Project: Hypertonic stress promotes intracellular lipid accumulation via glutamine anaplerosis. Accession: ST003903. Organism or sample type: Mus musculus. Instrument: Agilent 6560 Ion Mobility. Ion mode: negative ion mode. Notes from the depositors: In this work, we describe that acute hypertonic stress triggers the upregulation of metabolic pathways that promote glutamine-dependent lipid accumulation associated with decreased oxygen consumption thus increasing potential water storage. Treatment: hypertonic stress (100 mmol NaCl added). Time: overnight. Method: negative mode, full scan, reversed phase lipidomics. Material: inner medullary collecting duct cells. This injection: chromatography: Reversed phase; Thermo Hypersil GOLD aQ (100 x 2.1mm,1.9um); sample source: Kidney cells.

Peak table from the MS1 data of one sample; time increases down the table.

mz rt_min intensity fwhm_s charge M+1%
368.3173 5.06 9.1e3 13 - -
973.6257 5.08 1.8e4 14 - -
339.2901 5.08 1.1e4 11 - -
680.4131 5.08 7.9e3 28 - -
947.6089 5.08 7.9e3 6 - -
594.3415 5.11 2.1e4 12 1 42
538.3504 5.11 1.1e4 12 1 43
165.0188 5.12 8.6e3 40 - -
980.6696 5.14 2.5e4 9 1 48
1030.6844 5.14 1.4e4 9 1 55
535.3047 5.14 1.4e4 19 1 39
974.6286 5.14 1.1e4 14 - -
641.3775 5.16 2.0e4 12 1 38
1100.7737 5.16 1.2e4 7 - -
571.3778 5.16 8.4e3 9 - -
512.3624 5.17 2.0e4 10 - -
1623.1268 5.17 9.9e3 8 1 81
1023.6400 5.17 8.5e3 21 1 58
1093.7306 5.19 7.8e3 8 - -
583.3339 5.21 1.1e4 13 1 38
634.3338 5.22 1.5e4 11 1 42
1056.7007 5.22 7.7e3 12 1 61
1049.6564 5.24 7.9e3 9 1 69
423.3842 5.26 1.8e4 17 1 33
1013.7283 5.26 1.7e4 9 1 63
999.6409 5.29 2.1e4 18 1 63
664.4186 5.29 1.7e4 10 1 40
264.9913 5.29 8.6e3 62 - -
401.0070 5.29 8.4e3 23 - -
964.6383 5.32 2.4e4 8 1 56
271.2276 5.32 1.7e4 9 - -
553.3256 5.32 1.1e4 11 - -
971.6811 5.32 1.0e4 6 1 50
957.5958 5.34 2.3e4 7 1 55
546.2813 5.36 1.5e4 11 1 30
369.3006 5.36 9.1e3 14 - -
557.3017 5.37 1.1e4 10 - -
242.9885 5.37 9.4e3 83 - -
257.2263 5.39 8.4e3 7 - -
273.0075 5.39 7.9e3 6 - -
532.3442 5.41 1.0e4 13 - -
298.9949 5.41 8.9e3 11 - -
713.3522 5.44 1.2e4 11 1 36
433.0162 5.44 8.7e3 21 - -
397.0105 5.44 7.9e3 52 - -
321.0085 5.47 8.1e3 60 - -
516.3113 5.51 1.9e4 10 1 41
1005.6872 5.51 8.5e3 7 - -
959.6459 5.52 1.0e4 11 1 53
543.3410 5.54 1.1e4 11 - -
594.3426 5.56 1.6e4 10 1 36
297.2433 5.57 1.7e4 16 1 22
554.3456 5.59 2.4e4 8 1 40
917.6354 5.62 2.1e4 7 1 46
491.3231 5.62 1.6e4 12 - -
1080.6716 5.62 1.4e4 8 1 57
511.3029 5.62 8.2e3 10 - -
600.3851 5.66 2.3e4 10 1 33
919.6497 5.66 1.2e4 9 1 40
694.4296 5.66 1.2e4 16 1 40
563.3425 5.66 7.9e3 14 - -
281.0024 5.67 8.0e3 10 - -
875.5874 5.69 8.4e3 6 - -
943.6499 5.71 9.3e3 9 1 56
1106.6868 5.71 7.7e3 6 1 58
945.6656 5.72 1.8e4 8 1 53
273.0103 5.72 8.7e3 17 - -
466.2937 5.74 1.6e4 5 1 36
1059.7338 5.74 1.0e4 7 1 66
506.2861 5.74 8.2e3 9 - -
620.3569 5.76 9.3e3 11 - -
274.9982 5.76 8.9e3 53 - -
580.3614 5.79 1.6e4 14 1 38
435.2875 5.79 1.2e4 11 - -
313.0075 5.81 8.3e3 13 - -
517.3368 5.82 1.3e4 13 - -
337.0097 5.82 8.1e3 9 - -
286.9997 5.84 9.6e3 46 - -
329.0028 5.84 8.2e3 34 - -
520.3849 5.85 1.2e4 11 - -
625.3366 5.85 1.0e4 21 - -
419.0140 5.87 8.9e3 146 - -
371.0119 5.87 8.2e3 8 - -
227.2013 5.89 1.4e4 8 - -
365.0112 5.89 9.1e3 59 - -
623.4162 5.90 1.9e4 9 1 42
449.3122 5.90 1.1e4 9 - -
331.0038 5.90 1.0e4 63 - -
443.0165 5.90 9.1e3 74 - -
393.0107 5.90 8.6e3 147 - -
337.0031 5.90 8.1e3 5 - -
305.0064 5.90 7.8e3 19 - -
379.0091 5.92 9.5e3 83 - -
451.0154 5.92 9.4e3 105 - -
229.1961 5.94 9.2e3 7 - -
395.2211 5.94 8.5e3 9 - -
492.3101 5.94 8.3e3 13 - -
315.0062 5.94 8.3e3 11 - -
618.3774 5.95 2.4e4 11 1 35
369.0069 5.95 1.0e4 33 - -
267.0046 5.95 7.8e3 21 - -
453.3941 5.97 1.2e4 25 - -
469.0190 5.99 8.7e3 72 - -
286.9993 6.02 1.0e4 15 - -
276.9969 6.02 9.1e3 33 - -
254.9876 6.02 8.4e3 26 - -
693.0368 6.02 8.0e3 69 - -
431.0138 6.04 9.5e3 93 - -
537.3195 6.05 2.3e4 16 1 37
399.0120 6.05 9.5e3 51 - -
335.0043 6.05 8.9e3 69 - -
285.0009 6.05 8.8e3 33 - -
242.9916 6.05 8.6e3 18 - -
527.0242 6.05 8.3e3 90 - -
994.9362 6.07 1.2e4 17 - -
413.0123 6.07 1.1e4 118 - -
538.3320 6.07 8.9e3 13 - -
299.0065 6.07 8.8e3 10 - -
475.3274 6.09 1.2e4 11 - -
321.0075 6.09 9.3e3 34 - -
254.9965 6.09 8.4e3 9 - -
517.0202 6.10 8.1e3 108 - -
299.2588 6.10 7.7e3 10 - -
477.3431 6.12 1.1e4 8 - -
325.0012 6.12 8.3e3 36 - -
381.0091 6.15 8.8e3 113 - -
353.0091 6.15 8.3e3 37 - -
231.0040 6.15 8.3e3 21 - -
375.0058 6.15 8.0e3 74 - -
599.0277 6.15 7.7e3 137 - -
493.0205 6.17 8.6e3 91 - -
337.0085 6.17 8.1e3 11 - -
485.0176 6.17 7.7e3 88 - -
387.0152 6.19 9.0e3 77 - -
365.0149 6.19 8.3e3 18 - -
267.0009 6.19 7.9e3 8 - -
507.0228 6.19 7.7e3 82 - -
269.0018 6.20 1.1e4 132 - -
317.0037 6.20 9.8e3 127 - -
511.0223 6.20 8.8e3 24 - -
459.2278 6.20 8.4e3 22 - -
540.3659 6.22 2.3e4 11 1 39
381.3371 6.22 1.7e4 12 - -
474.2859 6.22 1.3e4 33 1 38
371.2195 6.22 1.3e4 10 - -
276.9991 6.22 8.9e3 18 - -
337.0003 6.22 8.7e3 7 - -
264.9910 6.22 8.6e3 23 - -
585.3497 6.24 1.4e4 11 - -
453.0150 6.24 8.9e3 108 - -
173.0452 6.24 8.5e3 49 - -
185.0815 6.24 7.9e3 47 - -
636.3497 6.25 1.9e4 11 1 34
518.3248 6.25 7.9e3 7 - -
459.3226 6.27 2.3e4 10 1 36
285.0016 6.27 8.5e3 4 - -
549.3638 6.30 1.4e4 11 - -
317.0059 6.30 8.6e3 7 - -
571.0282 6.30 7.7e3 111 - -
450.2987 6.32 9.7e3 12 - -
369.0041 6.32 9.5e3 8 - -
337.0073 6.34 8.0e3 14 - -
244.9981 6.34 7.8e3 27 - -
1003.6722 6.35 1.6e4 8 1 56
452.3142 6.35 9.4e3 11 - -
303.0034 6.39 8.1e3 38 - -
548.2972 6.40 2.2e4 11 1 33
534.3562 6.40 1.6e4 11 1 37
1029.6885 6.40 1.1e4 9 1 54
391.0095 6.42 8.5e3 11 - -
485.3400 6.45 1.5e4 12 1 34
299.0032 6.50 7.7e3 9 - -
291.2332 6.52 2.0e4 8 - -
719.5643 6.52 1.5e4 7 1 55
692.4500 6.52 1.2e4 8 1 41
411.3474 6.52 9.9e3 16 - -
264.9967 6.54 9.1e3 12 - -
273.0098 6.54 9.1e3 39 - -
379.0071 6.54 8.1e3 22 - -
1044.9331 6.55 1.1e4 37 - -
354.3016 6.57 1.4e4 9 - -
254.9877 6.57 8.7e3 6 - -
407.0111 6.57 7.8e3 47 - -
264.9910 6.58 9.6e3 8 - -
304.9984 6.58 8.5e3 17 - -
274.9991 6.58 7.8e3 30 - -
443.0152 6.60 8.8e3 48 - -
365.0104 6.60 8.5e3 52 - -
244.9846 6.60 7.8e3 9 - -
393.0082 6.62 8.5e3 36 - -
375.0064 6.62 7.9e3 17 - -
305.0205 6.62 7.8e3 17 - -
359.0049 6.63 9.8e3 60 - -
284.9989 6.65 9.2e3 40 - -
317.0030 6.67 8.9e3 15 - -
331.0052 6.67 8.6e3 40 - -
254.9959 6.67 8.4e3 27 - -
349.0118 6.67 7.7e3 8 - -
299.2593 6.68 1.2e4 10 - -
283.0051 6.68 8.8e3 87 - -
